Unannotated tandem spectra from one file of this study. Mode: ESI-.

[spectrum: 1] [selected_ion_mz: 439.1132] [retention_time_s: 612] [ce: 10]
208.0613,92
439.1125,999
//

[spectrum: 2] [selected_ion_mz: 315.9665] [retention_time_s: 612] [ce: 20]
258.0074,999
259.0108,81
315.9662,37
//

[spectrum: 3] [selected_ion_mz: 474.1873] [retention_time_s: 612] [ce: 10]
208.0617,9
243.1352,125
338.0195,12
406.0070,26
474.1860,999
//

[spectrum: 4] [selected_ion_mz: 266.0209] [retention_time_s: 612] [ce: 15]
208.0616,999
266.0209,283
//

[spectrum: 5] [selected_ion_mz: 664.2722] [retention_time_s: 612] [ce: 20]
145.0618,46
302.1148,999
//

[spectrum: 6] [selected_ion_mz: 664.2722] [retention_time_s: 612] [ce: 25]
145.0618,235
284.1043,33
302.1148,999
//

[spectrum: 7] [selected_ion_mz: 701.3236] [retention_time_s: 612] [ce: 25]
339.1662,999
//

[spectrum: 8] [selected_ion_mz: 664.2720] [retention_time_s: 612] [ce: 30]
127.0512,33
145.0618,802
156.0454,70
258.1250,36
284.1043,66
302.1149,999
//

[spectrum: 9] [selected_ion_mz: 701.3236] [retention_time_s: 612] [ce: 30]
339.1663,999
//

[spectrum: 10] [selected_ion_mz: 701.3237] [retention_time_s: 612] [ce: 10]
339.1662,999
//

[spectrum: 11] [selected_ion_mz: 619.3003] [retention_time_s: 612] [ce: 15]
173.0819,61
302.1149,999
316.1307,96
316.1766,119
342.1462,115
401.2199,139
//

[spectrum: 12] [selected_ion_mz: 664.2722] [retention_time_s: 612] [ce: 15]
302.1149,999
//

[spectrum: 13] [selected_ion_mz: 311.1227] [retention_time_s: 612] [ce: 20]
145.0613,45
174.9556,31
225.1241,63
243.1347,999
244.1383,58
266.0344,95
//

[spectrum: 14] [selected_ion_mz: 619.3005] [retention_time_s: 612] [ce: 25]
145.0618,123
173.0819,212
187.0976,68
302.1149,999
316.1307,46
342.1462,44
//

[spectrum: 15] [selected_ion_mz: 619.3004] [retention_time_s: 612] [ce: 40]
111.0815,151
127.0512,94
145.0618,999
156.0455,82
173.0819,390
187.0975,53
258.1251,42
284.1044,34
302.1149,441
//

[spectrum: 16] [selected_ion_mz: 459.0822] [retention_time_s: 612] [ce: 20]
413.0762,999
414.0795,137
459.0826,220
//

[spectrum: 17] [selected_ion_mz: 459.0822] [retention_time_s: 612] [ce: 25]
413.0761,999
414.0796,135
459.0824,36
//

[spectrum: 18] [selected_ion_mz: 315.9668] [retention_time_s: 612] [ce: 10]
137.0240,27
248.0962,23
258.0076,679
259.0110,51
315.9663,999
//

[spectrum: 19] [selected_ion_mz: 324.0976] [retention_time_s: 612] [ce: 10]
174.9560,5
279.8949,6
306.0864,84
324.0969,999
//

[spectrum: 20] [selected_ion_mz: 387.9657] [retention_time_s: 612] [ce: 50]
59.0129,38
71.0129,37
79.9564,105
80.9643,32
85.0285,47
134.0602,118
136.9218,98
150.0552,34
160.0396,34
164.9167,513
176.0345,139
178.0501,999
179.0536,80
203.9973,55
231.9921,93
250.0027,134
258.0073,180
//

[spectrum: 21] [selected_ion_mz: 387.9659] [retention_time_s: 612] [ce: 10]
258.0074,78
341.9599,999
342.9633,92
387.9654,481
//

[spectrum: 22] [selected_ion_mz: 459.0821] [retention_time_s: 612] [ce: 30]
413.0760,999
414.0795,130
//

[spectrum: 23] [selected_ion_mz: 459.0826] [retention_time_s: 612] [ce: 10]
175.0241,6
412.9751,13
413.0768,143
414.0788,17
459.0824,999
//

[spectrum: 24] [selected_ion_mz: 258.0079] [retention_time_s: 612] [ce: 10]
178.0508,8
258.0078,999
//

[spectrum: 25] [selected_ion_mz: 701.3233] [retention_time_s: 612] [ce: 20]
339.1662,999
//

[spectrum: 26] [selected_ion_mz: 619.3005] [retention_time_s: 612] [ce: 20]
173.0819,135
187.0976,48
302.1150,999
316.1307,85
316.1766,50
342.1463,73
//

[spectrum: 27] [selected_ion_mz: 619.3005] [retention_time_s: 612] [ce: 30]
111.0814,40
145.0618,363
173.0819,294
187.0976,81
213.1134,31
284.1046,36
302.1149,999
//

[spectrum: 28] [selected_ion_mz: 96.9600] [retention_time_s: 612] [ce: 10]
78.9589,32
96.9600,999
//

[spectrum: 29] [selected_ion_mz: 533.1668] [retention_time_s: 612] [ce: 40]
127.0511,105
145.0616,999
156.0453,131
164.0716,35
196.0379,44
208.0615,93
258.1248,45
302.1147,148
306.0862,139
324.0969,64
//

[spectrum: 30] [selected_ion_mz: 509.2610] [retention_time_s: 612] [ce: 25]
225.1246,41
243.1352,999
333.0596,51
//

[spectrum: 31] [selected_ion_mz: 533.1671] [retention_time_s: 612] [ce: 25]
145.0618,209
208.0616,126
284.1044,30
302.1148,999
306.0864,65
324.0967,405
//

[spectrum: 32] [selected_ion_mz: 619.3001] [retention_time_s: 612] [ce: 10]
302.1148,999
316.1307,46
316.1766,120
342.1462,87
401.2197,254
445.2097,109
619.2985,91
//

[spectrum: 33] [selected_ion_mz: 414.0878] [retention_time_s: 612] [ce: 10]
243.1352,18
324.0965,25
334.1297,13
346.0589,6
414.0870,999
//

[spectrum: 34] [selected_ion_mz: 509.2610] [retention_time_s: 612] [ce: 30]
127.0512,62
145.0618,86
225.1246,95
243.1353,999
333.0081,52
333.0594,59
//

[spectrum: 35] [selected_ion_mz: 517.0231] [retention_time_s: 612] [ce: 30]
178.0499,33
233.0117,95
258.0070,999
259.0105,98
260.0010,48
//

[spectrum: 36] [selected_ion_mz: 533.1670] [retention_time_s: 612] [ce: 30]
145.0616,703
156.0453,68
208.0614,195
258.1249,30
284.1042,67
302.1147,999
306.0862,164
324.0967,353
//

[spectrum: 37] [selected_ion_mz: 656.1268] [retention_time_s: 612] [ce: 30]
258.0067,999
259.0100,80
//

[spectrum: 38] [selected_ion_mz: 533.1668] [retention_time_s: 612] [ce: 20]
145.0616,51
208.0614,111
302.1147,999
324.0968,485
533.1658,187
//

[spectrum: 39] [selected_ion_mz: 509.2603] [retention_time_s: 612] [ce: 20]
243.1346,999
509.2590,176
//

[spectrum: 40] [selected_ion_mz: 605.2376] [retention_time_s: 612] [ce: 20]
145.0612,44
302.1143,999
//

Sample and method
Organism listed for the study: Homo sapiens
Project: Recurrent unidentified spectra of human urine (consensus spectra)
